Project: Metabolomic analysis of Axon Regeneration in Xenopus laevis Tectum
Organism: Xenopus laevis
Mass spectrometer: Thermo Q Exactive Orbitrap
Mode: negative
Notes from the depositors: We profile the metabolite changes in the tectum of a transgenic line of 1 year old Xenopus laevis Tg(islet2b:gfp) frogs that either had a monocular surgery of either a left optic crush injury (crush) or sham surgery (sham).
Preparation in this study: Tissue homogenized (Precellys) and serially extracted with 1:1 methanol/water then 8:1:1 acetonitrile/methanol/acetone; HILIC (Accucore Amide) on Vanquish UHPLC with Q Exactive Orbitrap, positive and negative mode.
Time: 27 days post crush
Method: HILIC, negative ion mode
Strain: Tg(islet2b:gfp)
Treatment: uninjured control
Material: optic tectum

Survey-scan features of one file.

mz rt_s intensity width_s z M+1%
102.9009 68 2.3e3 14 - -
159.8860 68 2.1e3 44 - -
789.4435 69 1.8e3 18 - -
162.9816 70 3.3e4 27 - -
178.9766 70 2.9e4 7 - -
193.8151 70 2.5e4 5 - -
257.8194 70 1.5e4 7 - -
87.7139 70 1.9e3 25 - -
229.7908 70 1.8e3 20 - -
107.9927 71 2.3e4 7 - -
75.0075 71 1.7e3 8 - -
189.8575 73 3.6e4 6 - -
139.0010 73 3.5e4 7 - -
180.8990 73 2.7e4 5 - -
193.8150 73 2.5e4 6 - -
160.8671 73 3.2e3 28 - -
267.7483 73 2.0e3 22 - -
233.8273 73 1.8e3 8 - -
279.0561 73 1.5e3 13 - -
222.8111 76 1.5e3 13 - -
82.9707 77 4.2e4 7 - -
92.0058 77 3.7e4 4 - -
177.8648 77 2.4e4 7 - -
180.8990 77 1.9e4 5 - -
107.9927 77 1.9e4 4 - -
144.9909 77 1.6e4 9 - -
93.0067 77 1.5e4 8 - -
171.8313 77 8.8e3 42 - -
137.0082 77 6.1e3 4 - -
179.8633 77 6.0e3 9 - -
171.8299 77 5.4e3 34 - -
194.8552 77 5.2e3 41 - -
296.9816 77 1.5e3 26 - -
167.8359 78 2.9e4 13 - -
169.8328 78 2.4e4 46 - -
173.8284 78 5.0e3 7 - -
213.9822 78 3.0e3 14 - -
226.9783 78 1.8e3 5 - -
178.9766 79 3.6e4 6 - -
180.9724 80 2.4e4 6 - -
107.9927 80 1.8e4 6 - -
91.0043 80 6.1e3 5 - -
90.9937 80 2.7e3 6 - -
98.9478 80 2.3e3 8 - -
339.2002 80 2.0e3 5 - -
255.8818 80 1.5e3 12 - -
139.0010 81 3.9e4 4 1 2
157.8714 81 3.4e4 4 - -
421.2271 81 2.7e4 6 1 18
142.8957 81 2.5e4 8 - -
193.8151 81 2.4e4 6 - -
128.9586 81 2.4e4 5 - -
123.9010 81 2.2e4 5 - -
164.0041 81 2.1e4 4 - -
307.9610 81 2.0e4 5 1 12
177.8649 81 2.0e4 4 - -
381.1604 81 1.5e4 8 - -
105.9593 81 1.5e4 18 - -
168.9886 81 1.4e4 20 - -
159.8686 81 1.3e4 4 - -
386.0749 81 1.3e4 8 - -
191.0000 81 1.0e4 9 - -
125.8992 81 1.0e4 4 - -
118.0036 81 9.2e3 3 - -
256.0496 81 7.3e3 5 - -
258.9848 81 7.0e3 24 - -
125.8981 81 6.8e3 4 - -
244.8069 81 6.8e3 4 - -
178.8798 81 5.0e3 4 - -
246.8050 81 5.0e3 4 - -
220.8140 81 4.9e3 5 - -
210.8837 81 3.4e3 8 - -
241.7579 81 3.0e3 8 - -
231.8292 81 2.6e3 10 - -
362.9700 81 2.4e3 36 - -
259.0013 81 2.4e3 15 - -
246.1249 81 2.3e3 8 - -
200.8714 81 2.2e3 7 - -
92.0058 82 3.5e4 4 - -
305.9635 82 2.6e4 5 - -
170.8701 82 2.6e4 5 - -
248.9606 82 2.3e4 5 - -
158.8459 82 1.9e4 4 - -
255.8222 82 1.8e4 5 - -
172.8672 82 1.7e4 4 - -
214.1347 82 1.6e4 5 - -
148.0065 82 1.6e4 5 - -
257.8194 82 1.5e4 5 - -
189.9310 82 1.4e4 6 - -
186.1031 82 1.3e4 5 - -
200.1189 82 1.3e4 5 - -
316.9481 82 1.2e4 5 - -
135.9700 82 1.2e4 9 - -
178.8148 82 1.1e4 4 - -
166.8324 82 9.8e3 4 - -
176.8167 82 9.6e3 4 - -
236.0869 82 9.1e3 9 - -
182.8961 82 7.5e3 3 - -
126.8800 82 7.2e3 3 - -
211.0648 82 7.1e3 5 - -
